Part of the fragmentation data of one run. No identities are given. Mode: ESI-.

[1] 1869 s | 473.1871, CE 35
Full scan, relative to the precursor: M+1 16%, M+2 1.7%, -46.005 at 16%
427.2391 100
455.1187 2

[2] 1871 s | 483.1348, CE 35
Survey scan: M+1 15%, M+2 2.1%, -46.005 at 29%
439.2611 100

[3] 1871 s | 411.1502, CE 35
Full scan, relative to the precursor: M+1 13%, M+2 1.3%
129.0545 13
156.9505 9
160.9905 19
174.8571 45
235.1200 100
275.1971 14
279.2435 14
293.1154 11
349.2289 21
351.1931 96
364.1374 12
365.3333 80
375.1460 18
393.1508 68

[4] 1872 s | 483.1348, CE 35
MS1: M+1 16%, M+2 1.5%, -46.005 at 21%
439.2287 100

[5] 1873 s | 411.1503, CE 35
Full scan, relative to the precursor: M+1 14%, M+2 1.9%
128.9272 8
156.9646 28
160.9780 30
175.0059 35
235.1526 100
279.1119 30
293.2153 14
349.1180 32
351.2413 53
365.2584 67
369.1107 5
373.2199 8
375.2835 4
393.2261 86

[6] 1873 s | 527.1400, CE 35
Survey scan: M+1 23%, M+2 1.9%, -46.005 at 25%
185.1607 12
203.1748 16
275.0889 5
305.1573 27
365.2587 36
393.4370 6
396.3892 5
398.2393 6
441.2009 20
470.9401 6
481.3121 100
483.4320 46
491.1900 9
509.2509 11

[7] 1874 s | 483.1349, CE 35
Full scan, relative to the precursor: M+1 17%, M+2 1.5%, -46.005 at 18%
439.2321 100

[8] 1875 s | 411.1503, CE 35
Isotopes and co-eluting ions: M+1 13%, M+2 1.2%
156.9829 13
161.0220 21
175.0146 27
235.1293 55
279.0781 38
293.3557 7
349.1679 11
351.2669 48
364.2258 16
365.2610 100
367.2491 8
373.2755 4
375.3265 6
393.2485 70

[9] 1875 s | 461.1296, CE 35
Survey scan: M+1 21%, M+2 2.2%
193.0612 14
337.1446 57
355.1036 100

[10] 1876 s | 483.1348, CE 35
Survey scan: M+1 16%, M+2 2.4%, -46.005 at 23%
439.2325 100

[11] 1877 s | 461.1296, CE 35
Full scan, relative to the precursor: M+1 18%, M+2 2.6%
192.9780 17
337.1348 72
355.1161 100

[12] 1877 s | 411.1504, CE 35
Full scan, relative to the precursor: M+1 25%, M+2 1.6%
129.1077 7
148.9519 10
156.9539 16
160.9592 50
175.0312 36
235.0455 77
279.2036 92
293.2735 24
349.1421 21
351.2288 53
365.0557 100
367.2483 19
375.1228 16
393.2629 99

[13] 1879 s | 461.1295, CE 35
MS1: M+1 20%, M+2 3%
136.9913 3
193.0677 15
337.0949 56
355.1069 100

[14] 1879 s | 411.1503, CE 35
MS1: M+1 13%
129.0027 7
148.8995 5
156.9767 7
160.9965 32
175.0078 11
235.1440 50
279.1542 85
293.2763 6
349.2010 9
351.2618 39
365.2414 100
369.3816 6
392.6940 6
393.3185 51

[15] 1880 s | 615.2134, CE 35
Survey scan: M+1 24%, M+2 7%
375.4121 16
435.6887 20
439.2712 26
510.0424 15
529.1771 21
568.6906 22
570.3525 32
571.1714 37
579.2830 28
582.7022 23
594.7078 19
595.4343 17
596.5303 56
597.5765 100

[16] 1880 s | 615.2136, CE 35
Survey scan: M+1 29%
261.9753 22
360.2170 24
407.1726 35
421.1765 25
457.4232 27
464.3716 32
473.0544 60
499.4400 32
554.7909 22
569.1755 27
571.2997 80
573.2783 39
580.4841 40
596.4691 100

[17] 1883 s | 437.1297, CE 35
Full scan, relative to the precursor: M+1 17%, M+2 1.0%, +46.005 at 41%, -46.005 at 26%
391.1894 100

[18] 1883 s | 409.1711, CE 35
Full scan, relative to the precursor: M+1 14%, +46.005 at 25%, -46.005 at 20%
161.0463 4
241.1014 14
277.1844 24
345.2038 2
348.2405 6
363.1574 100
373.2482 3
390.2508 2
391.2008 4

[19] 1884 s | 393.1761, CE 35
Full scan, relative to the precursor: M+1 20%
178.8982 7
194.9926 3
267.2685 2
345.2831 3
347.1595 100
357.1371 3
375.2044 3

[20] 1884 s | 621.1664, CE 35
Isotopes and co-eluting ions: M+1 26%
573.2885 9
577.2553 100
603.3661 3

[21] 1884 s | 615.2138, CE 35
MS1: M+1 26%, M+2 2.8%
298.1852 15
356.1315 14
393.3360 20
439.4662 18
491.2822 14
500.3428 19
512.1414 20
523.1478 18
534.3358 33
540.6040 21
543.2410 21
571.2577 100
572.7200 22
579.5356 16

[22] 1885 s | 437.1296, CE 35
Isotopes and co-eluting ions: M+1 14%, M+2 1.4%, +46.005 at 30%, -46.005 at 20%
391.1461 100

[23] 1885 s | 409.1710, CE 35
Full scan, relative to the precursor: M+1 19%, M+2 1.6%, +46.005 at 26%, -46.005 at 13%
161.0698 3
233.0885 3
241.1076 10
277.2088 24
348.3395 8
363.2606 100
373.1838 3
390.3562 3
391.3057 5

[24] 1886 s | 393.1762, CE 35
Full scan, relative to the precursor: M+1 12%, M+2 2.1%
160.8416 2
178.9198 3
259.1038 3
260.1217 3
346.1943 6
347.1898 100

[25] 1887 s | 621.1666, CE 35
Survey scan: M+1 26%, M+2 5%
573.3531 7
577.2314 100

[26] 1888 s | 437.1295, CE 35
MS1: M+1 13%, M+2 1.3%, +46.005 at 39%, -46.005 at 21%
391.2285 100

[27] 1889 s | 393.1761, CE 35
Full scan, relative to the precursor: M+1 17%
347.1376 100

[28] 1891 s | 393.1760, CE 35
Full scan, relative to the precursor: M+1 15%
179.0063 4
347.2252 100

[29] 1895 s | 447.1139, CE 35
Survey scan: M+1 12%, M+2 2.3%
151.0214 29
151.9999 52
160.8851 23
162.9385 45
177.0110 27
179.0202 32
207.1292 32
271.2083 66
297.2116 14
315.1911 100
401.2152 82
402.2344 33
403.2757 38
429.1971 26

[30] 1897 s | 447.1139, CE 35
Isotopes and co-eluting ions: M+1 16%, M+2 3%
151.0481 24
152.0157 38
161.1179 19
163.0673 28
177.0665 21
178.9187 23
207.1367 27
271.1720 36
297.0841 14
315.2017 88
401.1469 100
402.2755 27
403.1557 23
429.2381 17

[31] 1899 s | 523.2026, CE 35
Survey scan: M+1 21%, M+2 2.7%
211.1861 3
257.1120 4
309.1495 3
335.0475 3
358.9823 3
361.1875 3
389.1435 5
403.3394 4
419.3259 4
443.0826 4
463.1115 7
477.3008 100
487.9122 3
505.4061 19

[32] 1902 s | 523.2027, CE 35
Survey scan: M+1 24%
173.0872 3
224.2563 2
293.0103 3
325.2780 2
346.3710 2
361.4038 2
403.0912 12
407.2841 3
459.1437 2
463.6696 4
477.2236 100
479.1852 9
505.3490 21

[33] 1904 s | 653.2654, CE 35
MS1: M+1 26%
207.0611 18
401.1954 12
447.4059 29
461.3401 30
491.5560 12
495.7582 52
517.5992 14
531.3329 18
535.3339 13
567.1999 31
609.5181 36
623.1343 21
635.1047 100
636.0163 11

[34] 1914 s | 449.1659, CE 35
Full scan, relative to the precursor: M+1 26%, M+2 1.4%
179.1198 5
205.1198 4
241.1743 6
269.1917 4
287.2484 3
329.1995 21
351.2795 9
359.2225 9
361.0772 6
385.1405 20
402.3917 22
403.2958 84
405.2469 100
431.2198 9

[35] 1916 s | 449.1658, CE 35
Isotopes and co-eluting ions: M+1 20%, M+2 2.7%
161.0655 10
205.2565 6
241.0519 5
245.0966 7
269.1633 9
287.2050 8
329.2090 9
351.2518 8
385.2621 10
400.9851 7
402.1310 14
403.3078 85
405.2090 100
431.2557 22

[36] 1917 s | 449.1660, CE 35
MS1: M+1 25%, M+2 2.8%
205.1332 10
241.1363 6
269.2237 10
329.1270 16
351.0753 7
359.2194 11
385.2588 30
387.2433 7
389.0331 7
401.2314 9
402.1997 24
403.3058 100
405.2116 45
431.2536 31

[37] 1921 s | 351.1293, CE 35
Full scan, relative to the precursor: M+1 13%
125.0436 65
126.9736 4
189.0895 83
207.0352 18
216.2201 5
231.1877 26
249.0487 94
288.9922 100
291.1319 20
303.3317 4
305.1379 12
307.1027 11
321.2497 6
333.2184 65

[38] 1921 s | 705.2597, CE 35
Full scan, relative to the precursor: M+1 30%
197.0307 12
346.2888 2
359.1314 100
359.7399 3
360.4431 3
365.1628 3
458.3373 3
619.4308 2
687.3283 3

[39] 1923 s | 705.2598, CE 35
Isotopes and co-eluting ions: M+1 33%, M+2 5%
197.0707 4
359.1523 100
660.3435 3

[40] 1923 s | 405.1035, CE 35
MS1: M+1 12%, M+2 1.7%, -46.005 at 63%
160.8198 5
225.0335 4
241.0603 25
261.0397 2
267.0680 5
333.3944 2
343.1468 3
345.2180 100
359.2249 2
361.3429 3
363.2549 7
387.2065 13
388.3357 2

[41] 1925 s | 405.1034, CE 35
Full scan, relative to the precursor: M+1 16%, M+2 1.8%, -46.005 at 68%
160.9446 5
231.1550 4
241.0192 50
243.2151 4
266.9474 5
293.2444 3
311.3724 3
317.1672 3
333.1354 5
343.3838 8
345.1829 100
359.2368 5
363.2911 19
387.2469 16

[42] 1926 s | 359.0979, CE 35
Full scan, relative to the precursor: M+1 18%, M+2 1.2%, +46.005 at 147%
182.0643 4
197.0049 100

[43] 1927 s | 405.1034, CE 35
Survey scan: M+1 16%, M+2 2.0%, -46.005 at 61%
162.9683 4
220.9464 4
222.8969 4
241.0399 46
309.0346 3
325.2375 4
333.1825 7
343.1407 7
345.2264 100
359.2153 25
360.9391 12
363.2731 14
369.3514 4
387.3037 8

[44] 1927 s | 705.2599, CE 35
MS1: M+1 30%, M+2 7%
196.9159 6
359.2032 100
543.1976 2
687.3044 3

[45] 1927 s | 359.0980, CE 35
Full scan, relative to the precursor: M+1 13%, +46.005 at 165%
182.0771 4
196.9498 100

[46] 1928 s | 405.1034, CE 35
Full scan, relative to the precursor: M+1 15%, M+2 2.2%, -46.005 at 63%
160.8987 9
163.0535 7
179.1556 4
225.1760 6
240.9680 63
243.1758 8
267.1407 7
317.1776 5
333.3490 8
343.1572 7
345.1540 98
359.2003 100
363.2356 28
387.1623 21

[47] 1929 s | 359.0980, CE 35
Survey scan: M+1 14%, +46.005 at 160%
181.9971 4
197.0072 100

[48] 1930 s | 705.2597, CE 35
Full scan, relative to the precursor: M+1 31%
197.2277 9
359.1962 100
360.0820 3
429.2606 3
461.3429 5
485.1826 4
494.2916 3
528.4036 3
609.8157 3
623.1437 6
661.3194 4
686.5176 4
687.5198 5
695.3744 3

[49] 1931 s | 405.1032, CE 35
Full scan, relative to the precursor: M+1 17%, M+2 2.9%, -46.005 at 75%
160.9133 3
179.0076 4
225.1360 4
240.9990 31
299.0111 2
343.2219 3
343.8745 3
345.1386 43
359.1246 100
363.2635 13
387.2536 11

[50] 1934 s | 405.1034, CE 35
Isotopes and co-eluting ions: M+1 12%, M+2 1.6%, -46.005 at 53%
161.1257 3
241.0016 11
345.1485 22
359.1507 100
361.2473 3
363.2707 3
387.2821 3

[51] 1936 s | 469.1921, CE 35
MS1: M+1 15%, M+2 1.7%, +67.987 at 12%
156.8386 5
160.9277 5
175.0047 12
293.2094 24
337.2860 7
351.2586 4
389.1668 3
409.1230 13
423.3154 100
425.2029 6
433.4162 6
450.3147 5
451.3297 25

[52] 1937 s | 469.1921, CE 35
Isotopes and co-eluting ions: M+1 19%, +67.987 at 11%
157.0966 2
161.1258 3
175.0191 7
193.0785 2
293.2735 20
337.2034 6
389.3576 3
409.3028 11
423.2527 100
425.1740 6
433.2987 3
451.2085 17

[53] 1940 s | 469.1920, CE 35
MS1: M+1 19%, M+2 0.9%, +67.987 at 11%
174.9533 4
293.3049 11
337.2138 6
389.3826 3
409.2423 13
423.3039 100
425.0646 3
451.3169 15

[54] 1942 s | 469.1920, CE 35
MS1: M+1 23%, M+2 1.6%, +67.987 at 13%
175.0582 5
293.1428 12
337.2379 5
351.3329 3
389.2993 2
409.2094 7
423.2566 100
450.4056 3
451.2495 10

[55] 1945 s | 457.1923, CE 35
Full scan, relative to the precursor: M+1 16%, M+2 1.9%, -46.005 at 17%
411.2149 100

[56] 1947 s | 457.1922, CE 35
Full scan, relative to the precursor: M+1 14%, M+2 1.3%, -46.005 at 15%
411.2702 100

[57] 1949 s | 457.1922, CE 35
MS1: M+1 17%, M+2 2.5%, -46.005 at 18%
411.2598 100

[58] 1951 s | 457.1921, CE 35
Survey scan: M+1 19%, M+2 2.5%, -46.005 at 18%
411.3195 100

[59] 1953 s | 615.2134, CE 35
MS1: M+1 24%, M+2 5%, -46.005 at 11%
262.9069 33
306.7977 18
466.0966 19
499.3912 26
527.2971 23
529.1425 16
543.1552 100
544.1544 26
555.1757 24
571.4014 58
577.2515 33
584.5112 17
596.5522 59
597.4692 59

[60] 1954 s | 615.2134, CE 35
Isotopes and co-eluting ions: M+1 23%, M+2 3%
263.1452 53
306.8197 100
433.3134 31
439.2294 26
453.3319 36
471.3272 37
482.5817 42
537.2482 42
543.3943 41
549.0244 38
551.1702 27
553.6263 40
562.8631 44
571.5356 31

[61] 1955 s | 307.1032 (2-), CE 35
127.1810 11
136.6224 8
185.0487 14
189.1226 100
191.9117 8
215.2480 9
241.0547 32
247.4199 14
261.1893 20
263.1878 44
265.0139 11
270.9677 9
273.2227 39
289.1420 44

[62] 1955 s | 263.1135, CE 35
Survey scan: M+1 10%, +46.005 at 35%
96.8540 81
100.9923 5
144.8241 5
202.9239 4
217.2624 8
219.1955 33
221.2496 6
226.9721 7
230.2467 7
234.9582 4
244.9748 100
248.1509 4

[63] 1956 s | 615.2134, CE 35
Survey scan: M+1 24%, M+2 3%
221.1550 8
262.9526 100
306.1427 24
306.8356 40
400.0557 18
421.2751 5
439.4343 5
499.3734 6
529.1754 12
531.0430 7
543.2109 21
571.2089 23
592.4390 9
597.2714 49

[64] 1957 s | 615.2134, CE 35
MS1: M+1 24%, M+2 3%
262.8828 39
384.2563 48
397.0535 9
402.9413 11
407.3321 16
452.9263 13
453.5541 9
500.4292 33
504.4432 15
569.8036 17
572.4532 28
577.2719 21
597.6394 100
599.3008 46

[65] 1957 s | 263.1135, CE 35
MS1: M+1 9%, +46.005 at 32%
96.9214 100
135.9192 9
136.9839 6
145.0677 36
155.0204 10
158.8919 18
160.8760 23
177.1104 11
216.7619 8
219.0636 33
221.0695 17
227.2125 7
230.9707 11
247.9410 17

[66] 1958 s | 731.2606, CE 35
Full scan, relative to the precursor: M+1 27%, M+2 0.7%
423.2194 100
553.3190 2
583.2631 2
616.6412 3
633.4251 2
645.3026 11
687.4557 6
712.3267 3
713.3745 2

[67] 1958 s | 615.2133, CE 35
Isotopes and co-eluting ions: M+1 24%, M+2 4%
215.1995 21
337.2441 49
452.8571 59
459.3359 83
475.5356 47
505.0587 37
529.2421 24
542.8517 32
544.0594 73
553.6236 15
555.0281 74
571.6069 97
596.4577 27
597.2535 100

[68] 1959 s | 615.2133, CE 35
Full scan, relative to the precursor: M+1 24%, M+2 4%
221.2065 18
262.9496 80
286.7379 6
306.7301 100
307.9718 13
435.2847 9
499.2153 11
537.2520 5
571.3811 4
572.2255 5
585.3550 4
593.5093 10
597.3161 22
598.3071 17

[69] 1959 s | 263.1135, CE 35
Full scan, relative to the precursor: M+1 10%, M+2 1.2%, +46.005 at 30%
97.0607 11
134.9539 5
145.1462 96
170.8948 9
175.0442 35
203.1247 41
217.1895 56
219.1648 42
219.9296 24
221.1441 40
227.1184 41
235.2189 6
245.1438 100
263.1152 4

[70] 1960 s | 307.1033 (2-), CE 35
135.0597 48
170.9774 10
175.1096 34
189.0612 100
207.4354 33
218.9373 32
246.2116 9
251.1614 21
255.0320 24
262.1454 14
263.1518 64
273.1171 15
289.1774 22
292.2502 13

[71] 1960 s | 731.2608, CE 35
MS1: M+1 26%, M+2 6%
417.1483 2
422.7748 14
423.4379 100
553.1745 2
555.2704 2
596.4301 5
644.7053 7
645.4182 2
700.4910 3
712.2573 11

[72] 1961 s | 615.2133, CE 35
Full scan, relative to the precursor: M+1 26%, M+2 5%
262.2809 26
262.9731 100
305.2354 13
306.8113 55
429.3581 5
453.2238 7
489.4089 27
539.6288 13
557.5629 4
571.3598 10
585.9224 9
597.3517 16

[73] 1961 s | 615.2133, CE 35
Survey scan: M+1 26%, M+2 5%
221.0368 9
263.0129 100
264.0168 2
306.3424 36
306.9542 67
307.8833 3
454.1705 4
497.3178 3
499.2964 2
529.3163 2
553.4579 2
583.9778 2
594.4265 5
597.4529 5

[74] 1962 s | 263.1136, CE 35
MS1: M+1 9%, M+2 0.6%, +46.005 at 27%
127.1358 29
145.0230 31
151.1937 14
175.1536 100
180.9457 12
197.1776 10
203.0423 20
219.2131 95
245.0785 98

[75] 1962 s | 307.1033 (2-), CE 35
130.8361 16
135.1911 29
164.9543 18
171.3696 17
175.1001 18
181.1470 25
189.1316 63
202.9012 33
241.3330 27
242.2841 17
245.0322 11
263.3373 52
288.4246 22
289.2622 100

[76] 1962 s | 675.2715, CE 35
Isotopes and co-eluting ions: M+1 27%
228.9116 21
498.1773 48
513.0963 41
528.4084 28
540.1465 46
554.2239 43
555.3965 86
560.3555 89
629.3581 31
631.5498 25
657.4471 100

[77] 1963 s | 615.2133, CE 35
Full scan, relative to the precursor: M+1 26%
262.2786 17
263.1227 100
277.2280 17
437.3044 46
495.4055 7
499.2415 40
539.2230 21
571.1573 17
592.8412 29
606.4438 24

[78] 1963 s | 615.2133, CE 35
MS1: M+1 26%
221.1248 6
262.8741 100
263.9529 5
502.4124 3
542.9451 4
558.0583 3
569.4280 4
571.5093 5
577.5637 3
580.4551 3
584.4613 5
597.3855 5
598.3535 4
606.5799 4

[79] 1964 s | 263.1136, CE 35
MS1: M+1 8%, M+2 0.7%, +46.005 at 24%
96.9313 100
113.0786 8
114.9322 6
121.0030 33
145.0257 32
176.8635 7
185.1444 9
203.2093 16
204.9140 9
216.9320 16
219.0474 28
220.2527 7
227.2507 10
245.2455 21

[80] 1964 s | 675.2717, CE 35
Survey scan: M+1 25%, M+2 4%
203.1640 22
367.4040 16
495.4987 100
513.4022 15
555.9557 19
589.1722 85
597.5930 21
639.3592 13
640.5309 74
641.4621 42

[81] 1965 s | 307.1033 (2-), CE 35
111.0359 9
143.9902 6
162.6952 9
189.1087 100
211.5376 9
219.1685 9
220.7791 7
241.0520 10
246.8365 15
263.2214 19
272.9614 7
277.3492 17
278.6837 7
289.3132 16

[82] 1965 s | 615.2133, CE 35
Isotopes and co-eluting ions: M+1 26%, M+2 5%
221.1215 19
262.9028 100
321.3281 6
465.1481 4
468.4816 4
499.4717 9
523.5101 5
555.1491 5
571.5367 3
597.6783 4

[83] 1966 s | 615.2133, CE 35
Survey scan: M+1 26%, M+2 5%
221.1777 5
262.9298 87
263.9074 7
306.7987 100
308.0058 15
343.1674 5
461.1987 6
519.3316 8
529.2075 6
554.6376 4
569.0374 5
572.3215 9
597.3854 7
598.4351 4

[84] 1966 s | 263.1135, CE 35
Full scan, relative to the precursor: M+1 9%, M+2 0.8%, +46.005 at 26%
121.0780 26
136.9355 20
144.9970 35
160.9875 37
163.0414 40
177.2250 9
203.0707 78
217.0656 100
218.0758 57
219.0462 69
221.2502 9
245.0745 59
248.0206 18

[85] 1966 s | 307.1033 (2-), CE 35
129.0410 31
130.0967 44
159.3678 37
171.0834 42
189.1005 100
201.4500 33
219.1087 48
227.4578 21
241.2509 38
255.0633 23
263.2620 35
265.1004 29
273.0807 32
289.0543 32

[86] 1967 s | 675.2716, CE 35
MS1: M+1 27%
277.2341 44
367.3388 100
589.7039 79
592.7178 58
596.3704 62
631.6743 40
656.1829 48
657.5854 54

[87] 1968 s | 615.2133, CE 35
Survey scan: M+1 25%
220.9857 36
254.9614 21
263.2105 100
307.2636 31
431.2225 11
453.4852 13
465.4199 10
494.0639 7
499.2601 29
529.3067 7
571.3956 13
576.3550 7
593.9327 13
597.4113 23

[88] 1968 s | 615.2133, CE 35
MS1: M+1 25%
221.2335 15
262.9604 100
264.0273 46
308.1927 16
481.3091 7
500.4833 6
512.4684 17
515.4852 11
538.2913 11
543.1862 5
568.5199 8
572.1711 9
579.5202 8
598.2527 27

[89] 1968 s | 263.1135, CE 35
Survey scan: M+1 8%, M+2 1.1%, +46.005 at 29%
79.9109 4
96.9892 100
135.0887 7
145.0464 16
170.9063 3
203.0571 10
216.9525 27
219.0101 7
233.2499 3
245.1004 19

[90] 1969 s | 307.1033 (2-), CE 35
128.9822 34
135.2772 12
135.9061 14
139.6432 19
159.2011 36
186.1319 13
189.1761 100
241.2662 79
242.1585 68
243.2297 43
247.1258 12
263.2537 88
267.2169 41
292.6941 22

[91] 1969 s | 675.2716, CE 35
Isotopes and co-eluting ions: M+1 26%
263.2114 30
309.0880 20
367.1436 26
402.4290 34
519.3105 24
530.7328 100
536.3657 30
556.2597 19
573.0771 20
577.5500 27
585.5729 34
626.6334 24
631.3311 24
657.3539 51

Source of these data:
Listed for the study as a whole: Petroselinum crispum, blank sample
MS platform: LTQ-FT (Thermo Fisher Scientific)
Sample: cultivar: Paramount; organism: Petroselinum crispum; treatment: cultivation shelf grown; tissue: shoot
Dataset: LC-MS analysis of parsley
